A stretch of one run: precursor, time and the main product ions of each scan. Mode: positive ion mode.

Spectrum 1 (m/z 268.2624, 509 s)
big peaks (> 25 %): m/z 268.2617
small peaks (≤ 5 %): m/z 211.2055

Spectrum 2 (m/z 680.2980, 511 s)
big peaks (> 25 %): m/z 156.1008, 310.1988, 534.3749, 552.3421, 680.2966
mid-size peaks (5–25 %): m/z 184.0721, 282.2045, 460.3381, 478.3495, 516.3650, 606.2647, 662.2841
small peaks (≤ 5 %): m/z 196.1320, 264.1938, 292.1894, 322.2338, 365.2657, 410.1158, 438.1113, 498.3503, 522.3378, 538.3289

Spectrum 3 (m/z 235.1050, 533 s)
big peaks (> 25 %): m/z 151.0382, 235.1049
mid-size peaks (5–25 %): m/z 111.0529
small peaks (≤ 5 %): m/z 152.0414

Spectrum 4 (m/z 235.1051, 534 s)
big peaks (> 25 %): m/z 151.0382, 235.1050
mid-size peaks (5–25 %): m/z 111.0529
small peaks (≤ 5 %): m/z 152.0415

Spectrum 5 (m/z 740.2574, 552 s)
big peaks (> 25 %): m/z 574.3693, 575.3721, 576.3802
mid-size peaks (5–25 %): m/z 132.1010, 400.2298, 480.2917, 577.3881, 578.3877, 612.3377
small peaks (≤ 5 %): m/z 51.0295, 104.1062, 192.1225, 264.1421, 286.7169, 318.7470, 440.2582, 481.2974, 552.6371, 629.7581, 644.2599, 715.2324, 740.2502

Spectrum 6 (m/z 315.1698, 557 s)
big peaks (> 25 %): m/z 154.1077, 170.0847, 315.1693
mid-size peaks (5–25 %): m/z 171.0882
small peaks (≤ 5 %): m/z 114.9605, 115.9668, 116.9732, 153.1014, 155.1114, 181.0857, 186.1639, 283.1129

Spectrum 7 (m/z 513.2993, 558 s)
big peaks (> 25 %): m/z 313.2717, 513.3026
mid-size peaks (5–25 %): m/z 139.0119, 213.0511, 267.2087, 285.2191, 359.2540
small peaks (≤ 5 %): m/z 139.0224, 155.0067, 177.0269, 184.0699, 195.0379, 201.0314, 213.1788, 239.2336, 243.2080, 257.2447, 385.2006, 433.2711, 481.2545, 495.2598, 504.0005

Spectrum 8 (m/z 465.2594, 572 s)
big peaks (> 25 %): m/z 465.2582
mid-size peaks (5–25 %): m/z 95.0481, 95.0845, 105.0690, 107.0843, 109.1003, 111.0791, 119.0841, 121.1000, 123.1158, 144.0640, 145.1001, 147.1150, 149.0945, 155.0086, 159.0791, 175.1102, 259.1659, 391.2435, 429.2201, 429.3361, 455.9929

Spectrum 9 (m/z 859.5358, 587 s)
big peaks (> 25 %): m/z 859.5325
small peaks (≤ 5 %): m/z 184.0719, 527.3732

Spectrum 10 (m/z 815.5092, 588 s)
big peaks (> 25 %): m/z 815.5066
small peaks (≤ 5 %): m/z 184.0724

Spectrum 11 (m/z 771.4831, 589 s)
big peaks (> 25 %): m/z 771.4806
small peaks (≤ 5 %): m/z 184.0725

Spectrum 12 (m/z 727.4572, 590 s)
big peaks (> 25 %): m/z 727.4556

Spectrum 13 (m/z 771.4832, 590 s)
big peaks (> 25 %): m/z 771.4808
mid-size peaks (5–25 %): m/z 184.0721
small peaks (≤ 5 %): m/z 185.0756

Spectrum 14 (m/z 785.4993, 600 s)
big peaks (> 25 %): m/z 785.4984
mid-size peaks (5–25 %): m/z 184.0722
small peaks (≤ 5 %): m/z 97.0826, 104.1067, 238.0198, 246.9560, 312.8730, 387.1927, 753.3558, 761.8005

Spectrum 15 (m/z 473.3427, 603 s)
big peaks (> 25 %): m/z 473.2814, 473.3380

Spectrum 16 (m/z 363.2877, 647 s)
big peaks (> 25 %): m/z 363.0759
mid-size peaks (5–25 %): m/z 362.0681
small peaks (≤ 5 %): m/z 363.1601

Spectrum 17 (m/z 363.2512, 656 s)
big peaks (> 25 %): m/z 363.0764
mid-size peaks (5–25 %): m/z 362.0679, 363.1493

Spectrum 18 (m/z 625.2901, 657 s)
big peaks (> 25 %): m/z 547.2563, 607.2764, 625.2849
mid-size peaks (5–25 %): m/z 545.2495, 546.2537, 575.2507
small peaks (≤ 5 %): m/z 171.0135, 461.2186, 480.2165, 487.2310, 501.2116, 515.2268, 537.2735, 551.2874, 565.2692, 566.2728, 574.2470, 593.2646, 597.2990

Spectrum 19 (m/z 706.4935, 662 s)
big peaks (> 25 %): m/z 495.2625, 551.3250, 607.3876
mid-size peaks (5–25 %): m/z 95.0850, 327.0770, 439.2024, 454.2181
small peaks (≤ 5 %): m/z 61.9038, 106.9781, 118.8848, 121.1002, 123.0851, 135.1172, 149.0938, 164.9127, 175.1218, 184.0721, 283.2621, 363.2453, 453.2138, 473.3730, 567.8909

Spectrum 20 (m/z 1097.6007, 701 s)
big peaks (> 25 %): m/z 559.2911, 560.2945, 561.2977
small peaks (≤ 5 %): m/z 53.0151, 101.0444, 142.9142, 171.9768, 193.9884, 275.2541, 390.2008, 432.7347, 463.9079, 478.1554, 602.1262, 602.3321, 635.9482, 671.6577, 691.5468, 744.8229, 913.4869, 996.7037, 1025.9351

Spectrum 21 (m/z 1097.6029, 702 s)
big peaks (> 25 %): m/z 559.2914, 560.2947, 561.2976
small peaks (≤ 5 %): m/z 600.3124, 1095.8552

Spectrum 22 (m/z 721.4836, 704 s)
big peaks (> 25 %): m/z 469.2742, 493.2736, 721.4818
mid-size peaks (5–25 %): m/z 283.2236, 349.7762, 394.3781, 397.2723, 462.0851, 467.2584
small peaks (≤ 5 %): m/z 71.0516, 93.0292, 129.0261, 161.9169, 161.9277, 199.1328, 222.8006, 238.9511, 285.2387, 375.2565, 419.3924, 529.2957, 544.4854

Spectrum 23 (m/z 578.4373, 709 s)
big peaks (> 25 %): m/z 320.2175, 578.4377
mid-size peaks (5–25 %): m/z 334.2330
small peaks (≤ 5 %): m/z 92.1271, 96.9177, 96.9246, 100.1192, 137.0117, 191.9895, 281.2633, 348.2494, 406.2269, 455.4927, 497.8607, 523.6244, 550.8939, 557.3463

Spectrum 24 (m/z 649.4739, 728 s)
big peaks (> 25 %): m/z 649.4669
mid-size peaks (5–25 %): m/z 387.1690, 421.2630, 435.2805, 537.2735
small peaks (≤ 5 %): m/z 80.9777, 160.1884, 164.1349, 196.1141, 355.9891, 359.2535, 371.0258, 372.3835, 385.1789, 457.4544, 539.9823, 562.4391, 643.7405

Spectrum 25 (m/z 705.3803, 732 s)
big peaks (> 25 %): m/z 705.3774
mid-size peaks (5–25 %): m/z 169.0457
small peaks (≤ 5 %): m/z 57.9962, 69.0458, 71.0286, 78.9843, 272.2980, 340.6804, 385.8910, 396.2668, 453.2157, 579.3539

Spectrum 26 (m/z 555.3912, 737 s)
big peaks (> 25 %): m/z 313.1786, 314.1819, 315.1753
mid-size peaks (5–25 %): m/z 263.1962
small peaks (≤ 5 %): m/z 100.9070, 113.1020, 117.1066, 232.7552, 243.2433, 264.1989, 270.9830, 302.2306, 320.0626, 329.0244, 452.2970, 463.3185

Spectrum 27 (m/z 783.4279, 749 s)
big peaks (> 25 %): m/z 555.2171, 783.4239
mid-size peaks (5–25 %): m/z 270.9842, 273.1782, 556.2208
small peaks (≤ 5 %): m/z 230.9916, 274.1832, 288.9938, 307.2248, 329.0254, 453.2789, 533.2327

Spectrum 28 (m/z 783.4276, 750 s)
big peaks (> 25 %): m/z 555.2176, 783.4246
mid-size peaks (5–25 %): m/z 270.9844, 273.1786, 556.2209
small peaks (≤ 5 %): m/z 230.9922, 274.1818, 288.9958, 307.2213, 329.0256, 453.2783

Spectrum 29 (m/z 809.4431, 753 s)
big peaks (> 25 %): m/z 555.2169, 581.2319, 809.4399
mid-size peaks (5–25 %): m/z 270.9841, 273.1780, 299.1935, 329.0257
small peaks (≤ 5 %): m/z 53.0143, 60.0143, 65.0356, 80.0585, 133.9798, 150.1173, 159.0788, 226.1010, 230.9905, 288.9919, 300.3477, 329.6768, 453.2772, 556.2189, 582.2329

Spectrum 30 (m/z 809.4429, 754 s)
big peaks (> 25 %): m/z 555.2168, 581.2326, 809.4391
mid-size peaks (5–25 %): m/z 270.9840, 273.1789, 299.1935, 329.0256, 556.2207, 582.2347
small peaks (≤ 5 %): m/z 182.8455, 230.9930, 288.9948, 333.2369, 339.9079, 453.2797, 467.0583, 479.2927, 500.3330, 576.7617, 638.2076, 672.2463, 785.2036

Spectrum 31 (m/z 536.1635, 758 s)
big peaks (> 25 %): m/z 167.0544, 299.0599
mid-size peaks (5–25 %): m/z 91.0566, 149.0439, 223.0624, 239.0936, 281.0488, 344.9744, 359.0261, 415.0342
small peaks (≤ 5 %): m/z 114.0724, 190.0700, 221.0830, 225.0416, 283.0283, 322.0744, 326.9651, 341.0172, 355.0681, 367.9897, 433.0448

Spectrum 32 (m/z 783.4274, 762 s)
big peaks (> 25 %): m/z 555.2172, 783.4242
mid-size peaks (5–25 %): m/z 270.9842, 273.1785, 329.0258, 556.2206
small peaks (≤ 5 %): m/z 274.1826, 288.9948, 307.2242, 453.2795

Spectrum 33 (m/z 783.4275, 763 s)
big peaks (> 25 %): m/z 555.2172, 783.4242
mid-size peaks (5–25 %): m/z 270.9839, 273.1783, 329.0260, 556.2203
small peaks (≤ 5 %): m/z 230.9927, 288.9950, 307.2220, 453.2771

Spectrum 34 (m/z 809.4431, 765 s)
big peaks (> 25 %): m/z 555.2174, 581.2329, 809.4398
mid-size peaks (5–25 %): m/z 270.9841, 273.1804, 299.1927, 329.0266
small peaks (≤ 5 %): m/z 64.9620, 68.0462, 71.0969, 99.9941, 104.8817, 107.0538, 204.8566, 210.0472, 285.1638, 288.9956, 314.2904, 408.8694, 427.4856, 553.2014, 591.8617

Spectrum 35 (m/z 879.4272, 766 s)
big peaks (> 25 %): m/z 603.2173, 879.4230
mid-size peaks (5–25 %): m/z 270.9844, 321.1785, 329.0253, 577.1946
small peaks (≤ 5 %): m/z 74.0620, 99.9876, 116.0819, 154.9326, 182.8359, 186.0190, 204.2592, 256.8980, 294.8970, 299.1095, 311.9163, 429.4597, 648.5501, 723.8622, 761.5736, 811.4486

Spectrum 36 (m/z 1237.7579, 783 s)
big peaks (> 25 %): m/z 629.3686, 630.3718, 631.3752
small peaks (≤ 5 %): m/z 53.0095, 68.0293, 69.0298, 71.0272, 76.9073, 84.0061, 205.9531, 284.8468, 294.8759, 311.9208, 415.9862, 456.1653, 537.2488, 670.3931, 671.3940, 838.6614, 963.4871

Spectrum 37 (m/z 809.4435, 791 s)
big peaks (> 25 %): m/z 555.2172, 581.2328, 809.4385
mid-size peaks (5–25 %): m/z 270.9839, 273.1786, 299.1938, 329.0265
small peaks (≤ 5 %): m/z 62.9203, 95.9725, 98.1182, 183.8734, 218.8484, 242.2259, 243.0897, 288.9931, 323.0385, 330.0269, 453.2756, 479.2917, 537.2981, 556.2144, 582.2288

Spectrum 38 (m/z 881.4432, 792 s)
big peaks (> 25 %): m/z 270.9841, 603.2172, 605.2329, 881.4398
mid-size peaks (5–25 %): m/z 321.1788, 323.1938, 329.0258, 604.2206, 606.2357
small peaks (≤ 5 %): m/z 113.8899, 200.0036, 230.9919, 246.1293, 271.9868, 288.9954, 295.1049, 322.1818, 323.0391, 324.1986, 501.2744, 503.2939, 636.0847

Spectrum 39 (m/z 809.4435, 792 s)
big peaks (> 25 %): m/z 555.2173, 581.2329, 809.4399
mid-size peaks (5–25 %): m/z 270.9844, 273.1796, 299.1943, 329.0254, 556.2184, 582.2336
small peaks (≤ 5 %): m/z 56.9915, 85.1037, 99.9011, 116.8653, 145.9713, 195.0843, 230.9930, 278.2118, 282.9765, 288.9940, 434.4985, 465.7490, 578.2979

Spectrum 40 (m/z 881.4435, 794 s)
big peaks (> 25 %): m/z 270.9844, 603.2177, 604.2215, 605.2330, 881.4404
mid-size peaks (5–25 %): m/z 321.1781, 323.1942, 329.0257, 606.2358
small peaks (≤ 5 %): m/z 198.9651, 230.9931, 271.9880, 288.9948, 322.1815, 323.0410, 324.1972, 357.2395, 501.2782

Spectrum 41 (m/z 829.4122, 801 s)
big peaks (> 25 %): m/z 555.2175, 829.4090
mid-size peaks (5–25 %): m/z 270.9844, 319.1620, 329.0259, 601.2014
small peaks (≤ 5 %): m/z 273.1783, 288.9951, 453.2788, 504.2206, 531.3527, 556.2214

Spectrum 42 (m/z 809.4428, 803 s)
big peaks (> 25 %): m/z 555.2177, 581.2335, 809.4392
mid-size peaks (5–25 %): m/z 270.9847, 273.1799, 297.1814, 299.1949, 329.0269, 371.2169, 373.2284, 581.4119, 582.4126, 583.4241
small peaks (≤ 5 %): m/z 64.9776, 284.2793, 298.1834, 307.2197, 351.9535, 429.9140, 467.0969, 525.9665, 686.2491

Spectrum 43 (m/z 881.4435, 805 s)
big peaks (> 25 %): m/z 603.2169, 605.2330, 881.4380
mid-size peaks (5–25 %): m/z 270.9846, 321.1781, 323.1945, 329.0255
small peaks (≤ 5 %): m/z 65.0153, 66.0813, 83.0462, 130.8412, 156.1384, 355.2216, 381.0681, 437.3254, 708.9279, 757.6703, 850.5267

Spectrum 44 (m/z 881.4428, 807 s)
big peaks (> 25 %): m/z 270.9845, 603.2172, 605.2322, 881.4400
mid-size peaks (5–25 %): m/z 321.1780, 323.1926, 329.0255
small peaks (≤ 5 %): m/z 52.9083, 65.9026, 70.9584, 92.8967, 106.9966, 121.0090, 182.8405, 206.9463, 263.2142, 383.0149, 462.4008, 484.2023, 509.4117, 644.6933

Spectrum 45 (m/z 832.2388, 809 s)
big peaks (> 25 %): m/z 167.0543, 239.0937, 299.0598, 355.0678, 359.0264
mid-size peaks (5–25 %): m/z 73.0461, 91.0564, 149.0444, 221.0826, 225.0412, 268.9757, 281.0493, 285.0081, 303.0184, 344.9733, 373.0781, 415.0337, 418.9925
small peaks (≤ 5 %): m/z 239.8404, 286.9871, 295.1022, 429.4431

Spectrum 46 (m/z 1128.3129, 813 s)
big peaks (> 25 %): m/z 167.0542, 225.0412, 239.0931, 299.0595, 355.0675, 356.0672, 359.0257, 360.0266
mid-size peaks (5–25 %): m/z 91.0573, 114.0727, 149.0448, 221.0841, 226.0424, 227.0224, 240.0954, 281.0501, 285.0101, 300.0613, 303.0199, 313.3204, 344.9751, 418.9902

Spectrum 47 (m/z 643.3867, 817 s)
big peaks (> 25 %): m/z 643.3806
mid-size peaks (5–25 %): m/z 62.9469, 76.0363, 91.9323, 98.8674, 142.9373, 146.8195, 165.0905, 170.0881, 198.8933, 275.7463, 422.7783, 469.3618

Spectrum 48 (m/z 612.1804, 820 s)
big peaks (> 25 %): m/z 91.0565, 167.0541, 239.0933, 299.0594, 301.0570, 355.0673, 356.0677, 357.0654
mid-size peaks (5–25 %): m/z 114.0724, 149.0435, 221.0825, 240.0941, 241.0900, 268.9773, 285.0067, 286.0081, 287.0065, 300.0601, 303.0174, 305.0150, 375.0763, 420.9903

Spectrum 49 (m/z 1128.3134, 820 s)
big peaks (> 25 %): m/z 167.0544, 221.0820, 225.0414, 239.0934, 299.0598, 355.0681, 359.0260
mid-size peaks (5–25 %): m/z 91.0566, 114.0727, 128.0726, 149.0439, 227.0215, 268.9755, 281.0496, 285.0087, 303.0178, 341.0150, 344.9752, 373.0784, 415.0340, 418.9936
small peaks (≤ 5 %): m/z 149.0829

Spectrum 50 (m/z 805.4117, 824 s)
big peaks (> 25 %): m/z 555.2172, 577.2008, 805.4088
mid-size peaks (5–25 %): m/z 101.0699, 270.9849, 295.1595, 329.0258
small peaks (≤ 5 %): m/z 55.9044, 89.8845, 90.0828, 176.9678, 198.9734, 302.9012, 369.4460, 385.1908, 432.3940, 462.0322, 462.3481, 476.5339, 680.2097, 739.2832

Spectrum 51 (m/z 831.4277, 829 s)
big peaks (> 25 %): m/z 555.2172, 603.2166, 831.4243
mid-size peaks (5–25 %): m/z 270.9841, 273.1779, 321.1786, 329.0269
small peaks (≤ 5 %): m/z 72.9194, 99.0492, 106.9632, 146.8417, 196.2031, 225.1327, 225.8157, 288.9952, 318.1636, 318.8288, 373.3950, 447.8188, 459.1728, 556.2166, 659.7828

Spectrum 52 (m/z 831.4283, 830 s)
big peaks (> 25 %): m/z 555.2177, 603.2178, 831.4250
mid-size peaks (5–25 %): m/z 270.9847, 273.1782, 321.1787, 329.0260, 556.2211, 604.2216
small peaks (≤ 5 %): m/z 288.9944, 307.2226, 322.1810, 338.8486, 355.2210, 453.2763

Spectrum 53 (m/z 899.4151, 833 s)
big peaks (> 25 %): m/z 555.2188, 603.2193, 831.4241
mid-size peaks (5–25 %): m/z 97.9301, 270.9834, 345.0181
small peaks (≤ 5 %): m/z 77.9664, 89.8714, 121.0534, 122.1565, 180.1151, 232.9455, 273.1781, 321.1744, 388.4129, 435.6982, 565.3783, 611.0844, 631.2862, 643.3260, 781.1536

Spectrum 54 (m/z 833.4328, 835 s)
big peaks (> 25 %): m/z 556.2206, 557.2193, 604.2196, 605.2181, 833.4277
mid-size peaks (5–25 %): m/z 270.9846, 272.9830, 273.1781, 555.2170, 603.2126
small peaks (≤ 5 %): m/z 52.8967, 62.0285, 102.9545, 120.1482, 271.9876, 321.1780, 322.1814, 329.0254, 331.0257, 463.4203, 472.3703, 475.0069

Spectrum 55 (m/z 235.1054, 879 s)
big peaks (> 25 %): m/z 151.0379, 235.1059
mid-size peaks (5–25 %): m/z 111.0527, 207.0512, 217.1208
small peaks (≤ 5 %): m/z 93.0693, 147.0797, 149.1888, 161.0953, 165.0908, 175.0748, 175.1113, 177.0908, 179.1063, 189.0901, 189.1269, 193.0854, 193.1220, 207.1012, 207.1359, 217.0848, 217.1565

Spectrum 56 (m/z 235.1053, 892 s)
big peaks (> 25 %): m/z 151.0378, 235.1053
mid-size peaks (5–25 %): m/z 111.0527, 175.0732, 207.0509
small peaks (≤ 5 %): m/z 86.1177, 130.0358, 133.1008, 161.0952, 161.1320, 175.1114, 175.1472, 179.0696, 179.1060, 189.0904, 189.1268, 193.0854, 193.1228, 203.1073, 207.1007, 217.0852, 217.1213

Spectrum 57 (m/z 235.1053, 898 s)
big peaks (> 25 %): m/z 151.0380, 235.1060
mid-size peaks (5–25 %): m/z 111.0529, 179.1058, 207.0526, 217.1198
small peaks (≤ 5 %): m/z 145.1006, 147.0805, 151.0756, 161.1321, 175.0755, 175.1116, 179.0697, 188.9607, 189.0908, 189.1266, 193.1220, 203.0691, 207.1008, 207.1373, 217.0853, 217.1589

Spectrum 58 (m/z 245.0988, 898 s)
big peaks (> 25 %): m/z 245.0974
small peaks (≤ 5 %): m/z 57.9314, 57.9812, 76.0554, 154.1008, 155.9117, 156.0951, 157.1007, 159.1159, 171.1152, 185.0955, 185.1314, 186.0288, 187.0746, 189.8334, 199.1110, 199.1478, 203.1062, 217.1208, 226.9612, 227.1053, 227.1416

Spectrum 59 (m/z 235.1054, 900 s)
big peaks (> 25 %): m/z 151.0379, 235.1047
mid-size peaks (5–25 %): m/z 111.0527, 175.0744, 207.0515, 217.1200
small peaks (≤ 5 %): m/z 147.0796, 147.1151, 151.0750, 161.0588, 161.0957, 175.1111, 179.1052, 189.0899, 189.1257, 193.0845, 193.1213, 203.1054, 207.1008, 207.1363, 217.0847, 217.1557

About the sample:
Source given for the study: environmental samples
Acquired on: LTQ Orbitrap Elite
Material: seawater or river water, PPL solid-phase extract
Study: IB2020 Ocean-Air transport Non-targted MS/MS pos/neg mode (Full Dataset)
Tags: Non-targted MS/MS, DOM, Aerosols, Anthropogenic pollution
